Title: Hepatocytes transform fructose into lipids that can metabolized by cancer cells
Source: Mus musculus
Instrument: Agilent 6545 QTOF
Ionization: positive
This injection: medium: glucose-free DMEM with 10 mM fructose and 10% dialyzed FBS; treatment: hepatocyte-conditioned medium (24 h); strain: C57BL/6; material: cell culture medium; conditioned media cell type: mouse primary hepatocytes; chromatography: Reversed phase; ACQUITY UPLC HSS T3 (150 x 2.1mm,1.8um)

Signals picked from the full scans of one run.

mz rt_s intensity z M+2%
250.2 566 1.1e3 - -
228.2 567 1.8e3 1 -
430.4 567 1.2e3 - -
221.2 567 6.6e2 - -
409.3 567 6.2e2 - -
198.2 568 5.9e2 - -
748.8 569 6.1e2 - -
792.8 571 7.2e2 - -
283.3 579 1.6e3 - -
748.8 580 7.6e2 - -
654.3 586 8.2e2 - -
724.4 587 8.4e2 - -
792.8 588 6.4e2 - -
814.8 593 6.4e2 - -
792.8 607 5.9e2 - -
563.6 608 7.1e2 - -
283.3 609 2.6e3 - -
256.3 610 2.6e3 - -
792.8 610 7.8e2 - -
748.8 610 6.0e2 - -
304.3 611 2.4e3 1 -
262.3 611 6.7e2 - -
282.3 612 1.5e4 1 -
792.8 612 8.6e2 - -
408.3 612 8.3e2 - -
418.9 612 1.6e3 - -
284.3 613 5.5e3 1 -
220.9 613 3.0e3 - -
280.3 613 1.5e3 - -
770.8 613 8.8e2 - -
301.2 613 6.1e2 - -
430.4 613 1.1e3 - -
306.3 613 6.2e2 - -
616.8 617 9.9e2 - -
703.5 627 8.4e2 - -
681.5 630 8.4e2 - -
682.0 630 6.8e2 - -
310.3 633 9.2e3 1 -
660.0 636 9.2e2 - -
659.5 636 1.3e3 1 -
792.8 640 6.4e2 - -
637.5 641 1.1e3 1 -
638.0 642 9.8e2 - -
616.0 646 8.6e2 - -
615.5 646 1.3e3 1 -
792.8 651 6.1e2 - -
638.8 653 8.5e2 - -
593.4 654 1.1e3 1 -
593.9 654 8.3e2 - -
310.3 656 3.4e3 1 -
571.9 659 8.0e2 - -
468.4 659 6.8e3 1 6
298.3 659 1.9e3 1 -
571.4 659 9.4e2 - -
572.4 659 6.2e2 - -
336.3 664 3.3e3 1 -
549.4 666 1.0e3 - -
792.8 668 6.2e2 - -
528.4 669 6.4e2 - -
527.4 670 8.7e2 - -
628.2 670 8.1e2 1 -
368.4 672 9.8e2 1 -
505.4 677 8.1e2 - -
276.3 693 2.2e3 1 -
904.7 694 6.1e2 - -
792.8 694 5.9e2 - -
478.4 695 1.4e3 1 -
458.4 695 9.5e2 - -
413.3 695 1.4e3 1 -
391.3 696 8.2e2 - -
860.7 700 8.3e2 - -
409.3 708 9.4e2 - -
816.6 708 8.0e2 - -
388.3 708 7.1e2 - -
371.3 709 6.9e3 1 -
458.4 709 3.0e3 1 -
536.4 709 1.1e3 1 -
472.4 709 8.5e2 1 -
259.2 709 6.1e2 - -
393.3 710 7.1e3 1 -
772.6 718 6.1e2 - -
1094.6 729 6.0e2 - -
1094.7 730 9.3e2 - -
1094.9 733 1.1e3 1 -
1095.4 734 5.9e2 - -
1095.2 734 8.7e2 - -
417.2 736 6.7e2 - -
724.4 738 2.7e3 - -
679.4 740 8.2e2 1 -
736.4 741 4.3e3 1 14
708.4 741 1.4e5 1 6
722.4 741 8.0e4 1 7
638.3 741 3.0e4 1 5
621.3 741 2.7e4 1 7
643.3 741 2.0e4 1 6
659.3 742 3.8e3 1 14
665.3 742 3.1e3 1 12
694.4 742 1.2e3 1 -
540.4 750 2.9e3 1 -
302.2 760 6.6e2 - -
312.3 760 1.2e4 1 -
334.3 760 2.3e3 1 -
280.3 760 1.0e3 - -
304.3 761 2.6e3 1 -
283.3 761 2.0e3 - -
256.3 761 1.6e3 1 -
284.3 761 1.1e3 - -
408.3 762 7.1e2 - -
202.9 763 1.1e3 - -
440.9 763 1.5e3 - -
660.8 763 6.0e2 - -
619.6 765 3.2e3 1 13
678.6 765 6.8e2 - -
360.3 768 1.8e4 1 4
184.2 768 1.5e3 - -
338.3 768 5.8e5 1 2
675.7 768 2.5e5 1 7
382.4 768 2.4e3 1 -
156.1 768 1.7e3 - -
198.2 768 1.7e3 - -
254.2 768 1.6e3 - -
170.2 768 1.5e3 - -
296.3 768 1.1e3 - -
321.3 769 6.6e3 1 -
697.7 769 4.9e3 1 12
226.2 769 1.7e3 1 -
240.2 769 1.5e3 1 -
268.3 769 1.4e3 - -
536.4 769 1.0e3 1 -
212.2 769 1.9e3 - -
376.3 769 1.4e3 - -
303.3 770 1.5e3 - -
594.8 772 8.1e2 - -
702.2 785 8.7e2 1 -
619.6 791 1.2e3 1 -
338.3 791 1.1e5 1 2
675.7 791 1.6e4 1 10
360.3 791 3.5e3 1 -
321.3 791 1.6e3 - -
697.7 791 1.3e3 1 -
376.3 792 8.8e2 - -
642.4 797 1.9e3 1 -
712.5 797 1.7e3 1 -
462.8 802 1.2e3 - -
419.3 813 8.0e2 - -
441.3 814 1.0e3 1 -
506.4 814 9.6e2 - -
579.5 824 6.0e2 - -
242.9 844 2.3e3 - -
828.6 850 1.2e3 1 -
344.3 850 6.1e2 - -
822.5 850 6.0e3 1 17
806.5 850 1.3e3 1 -
801.6 851 7.2e3 1 13
219.2 851 1.0e3 - -
283.3 859 8.6e2 - -
362.3 886 1.2e3 1 -
701.7 886 1.2e3 1 -
340.4 887 2.6e4 1 3
679.7 887 1.5e3 1 -
388.4 888 1.0e3 - -
705.7 888 7.9e2 1 -
652.4 888 7.8e2 1 -
638.4 888 1.1e3 1 -
366.4 889 7.7e3 1 -
568.4 889 5.9e2 - -
568.5 892 1.9e3 1 -
522.5 896 1.5e3 1 -
536.5 897 9.8e2 1 -
224.9 897 6.3e2 - -
740.5 898 1.3e3 1 -
670.5 898 1.5e3 1 -
304.3 901 1.2e3 - -
264.9 902 1.5e3 - -
447.3 905 6.2e2 - -
534.5 906 8.4e2 - -
469.3 907 7.1e2 - -
283.3 908 9.4e2 - -
366.4 910 1.7e3 1 -
332.3 920 1.0e3 - -
318.3 923 1.7e3 - -
502.4 929 5.9e2 - -
318.3 949 6.2e2 - -
487.4 953 6.5e2 - -
552.5 954 1.4e3 1 -
465.4 954 7.2e2 - -
566.5 954 6.4e2 - -
283.3 958 7.6e2 - -
283.3 964 7.8e2 - -
332.3 976 6.0e2 - -
522.6 979 6.2e2 - -
651.6 983 1.6e3 1 -
673.5 987 6.0e2 - -
684.6 996 3.7e3 1 12
698.6 996 2.0e3 1 -
597.5 996 1.7e3 1 -
368.4 996 1.3e3 1 -
369.4 998 6.0e2 - -
283.3 999 8.7e2 - -
283.3 1022 4.8e3 - -
304.3 1022 8.0e2 - -
924.3 1023 8.0e2 1 -
597.5 1023 6.1e2 - -
282.3 1024 3.7e4 1 -
339.3 1024 8.8e2 - -
346.3 1024 6.1e2 - -
256.3 1024 6.0e3 1 -
1194.8 1024 3.3e3 1 -
592.6 1025 2.9e3 1 24
1215.7 1025 9.2e2 1 -
338.3 1025 3.1e3 - -
780.6 1025 9.4e2 1 -
263.2 1025 6.5e2 - -
475.4 1025 6.4e2 - -
563.6 1025 6.3e2 - -
371.3 1025 6.1e2 - -
284.3 1026 2.5e3 1 -
280.3 1026 3.9e3 1 -
265.3 1026 9.1e2 - -
777.5 1027 6.4e2 - -
385.3 1027 1.2e3 1 -
694.5 1035 6.7e2 1 -
617.5 1037 9.0e2 - -
582.5 1038 8.1e2 1 -
283.3 1038 8.0e2 - -
530.4 1039 6.9e2 - -
617.5 1039 1.1e3 1 -
552.4 1039 7.1e2 - -
551.6 1047 8.4e2 - -
550.6 1049 2.1e3 - -
530.4 1049 5.9e2 - -
497.4 1054 6.5e2 - -
513.4 1055 1.4e3 1 28
605.3 1070 1.6e4 1 7
643.3 1071 8.6e2 - -
764.6 1080 1.3e3 1 -
360.4 1082 1.1e3 - -
563.5 1082 7.1e2 - -
650.6 1082 7.7e2 - -
585.4 1084 7.0e2 - -
529.5 1086 9.3e2 1 -
696.5 1086 1.2e3 1 -
283.3 1097 7.9e2 - -
537.5 1100 3.5e3 - -
625.6 1100 1.8e3 1 -
559.5 1101 4.1e3 - -
638.7 1101 2.1e3 1 13
538.5 1102 1.2e3 - -
624.6 1102 3.9e3 - -
560.5 1102 1.6e3 - -
575.5 1103 6.0e2 - -
514.4 1111 8.7e2 - -
585.4 1112 8.0e2 - -
569.5 1113 1.1e3 1 -
529.5 1113 9.8e2 - -
227.0 1117 6.9e2 - -
753.5 1126 1.1e3 - -
703.4 1127 8.2e2 - -
666.5 1129 1.3e3 - -
721.5 1130 1.8e3 - -
750.6 1130 5.0e5 1 11
663.5 1130 1.3e5 1 6
701.4 1130 4.6e3 1 -
1342.9 1130 2.4e3 1 -
1363.9 1130 1.4e3 1 -
764.6 1130 3.3e5 1 9
685.4 1130 4.3e4 1 8
680.5 1130 2.8e4 1 9
778.6 1130 1.9e4 1 12
1347.9 1130 9.0e3 1 -
707.5 1130 6.3e3 1 10
736.5 1130 4.8e3 1 21
792.6 1130 1.0e3 1 -
722.5 1131 1.4e3 1 -
766.6 1139 1.5e3 - -
512.4 1149 4.6e3 1 7
714.6 1156 6.7e2 - -
565.6 1169 3.5e3 1 -
666.7 1169 2.3e3 1 -
652.7 1170 4.6e3 1 11
587.5 1170 4.3e3 1 10
603.5 1170 6.9e2 - -
591.5 1185 7.1e2 - -
684.2 1193 5.9e2 1 -
283.3 1195 8.0e2 - -
572.4 1198 7.7e2 - -
219.2 1199 2.0e3 - -
551.5 1199 1.4e3 - -
205.1 1199 1.2e3 - -
618.6 1199 6.3e2 - -
548.5 1200 2.7e5 1 4
475.4 1200 3.3e4 1 5
553.5 1200 1.7e4 1 6
419.4 1200 1.2e4 1 5
402.4 1200 1.1e3 1 -
575.5 1200 1.0e3 - -
569.4 1200 1.5e4 1 11
163.1 1200 3.6e3 1 -
531.5 1200 2.9e3 1 -
167.1 1200 1.2e3 - -
242.9 1218 6.0e2 - -
529.5 1223 2.1e3 1 -
615.6 1227 1.0e3 1 -
593.6 1227 9.5e2 1 -
680.7 1227 1.1e3 1 -
694.7 1227 7.4e2 1 -
671.5 1235 1.2e3 1 -
619.5 1239 1.2e3 1 -
758.2 1245 2.3e3 1 19
760.2 1246 1.3e3 1 -
792.6 1249 7.0e2 - -
808.6 1264 5.9e2 - -
792.6 1265 5.6e3 1 17
727.5 1265 9.9e2 - -
806.6 1266 3.1e3 1 -
705.5 1267 8.8e2 1 -
728.5 1267 6.0e2 - -
727.6 1272 1.0e3 - -
749.5 1274 1.5e3 - -
283.3 1274 9.6e2 - -
744.6 1274 6.2e2 1 -
728.6 1274 5.9e2 - -
704.6 1278 7.3e2 - -
703.6 1280 1.5e3 - -
283.3 1280 8.4e2 - -
768.7 1280 6.5e2 1 -
647.5 1282 1.2e4 1 11
647.6 1285 1.1e3 - -
832.2 1289 3.4e3 1 -
859.3 1290 1.7e3 1 -
861.3 1290 1.4e3 1 -
906.3 1323 1.2e3 1 -
908.3 1323 1.1e3 1 -
933.3 1324 1.5e3 1 -
711.6 1324 1.0e3 1 -
724.7 1330 7.6e2 - -
687.6 1335 1.1e3 1 -
283.3 1336 8.8e2 - -
735.6 1337 1.6e3 1 -
679.6 1338 8.6e2 1 -
757.6 1339 1.0e3 1 -
751.7 1349 7.3e2 1 -
1007.3 1350 6.9e2 - -
1008.3 1350 7.4e2 - -
982.3 1350 6.2e2 1 -
750.7 1351 2.0e3 1 -
685.6 1351 8.8e2 1 -
764.7 1351 8.7e2 1 -
1009.3 1351 7.9e2 - -
981.3 1351 6.0e2 - -
689.6 1356 7.2e2 1 -
383.3 1359 1.5e3 - -
766.7 1365 8.0e2 - -
752.7 1367 3.0e3 1 16
687.6 1367 1.9e3 1 16
766.7 1368 1.5e3 1 -
283.3 1371 9.9e2 - -
1081.3 1372 6.7e2 1 -
1056.3 1372 6.4e2 1 -
1083.3 1373 6.2e2 1 -
283.3 1377 1.0e3 - -
283.3 1387 9.8e2 - -
1157.3 1390 7.1e2 1 -
752.7 1390 7.0e2 - -
752.7 1391 9.9e2 1 -
705.6 1394 6.9e2 - -
283.3 1398 9.4e2 - -
846.8 1403 6.1e2 - -
1231.3 1404 7.3e2 1 -
872.8 1406 7.8e2 - -
283.3 1409 1.0e3 - -
922.8 1409 6.0e2 1 -
898.8 1418 6.6e2 1 -
1143.0 1420 1.1e3 1 -
822.8 1421 1.1e3 1 -
827.7 1421 6.0e2 1 -
283.3 1422 9.6e2 - -
892.8 1422 6.9e2 1 -
848.8 1423 2.3e3 1 21
853.7 1423 9.2e2 1 -
944.9 1423 9.6e2 1 -
879.7 1423 9.1e2 1 -
874.8 1424 1.9e3 1 23
918.8 1424 1.1e3 1 -
283.3 1434 1.4e3 - -
283.3 1437 1.0e3 - -
920.9 1439 1.4e3 1 27
850.8 1439 2.2e3 1 20
946.9 1439 1.2e3 1 -
855.7 1439 8.8e2 1 -
876.8 1440 2.3e3 1 29
881.8 1440 7.3e2 - -
903.8 1440 7.3e2 1 -
283.3 1442 9.7e2 - -
902.8 1442 7.3e2 - -
719.6 1444 6.3e2 - -
283.3 1444 1.1e3 - -
714.6 1445 1.9e3 1 16
283.3 1447 1.1e3 - -
283.3 1454 1.0e3 - -
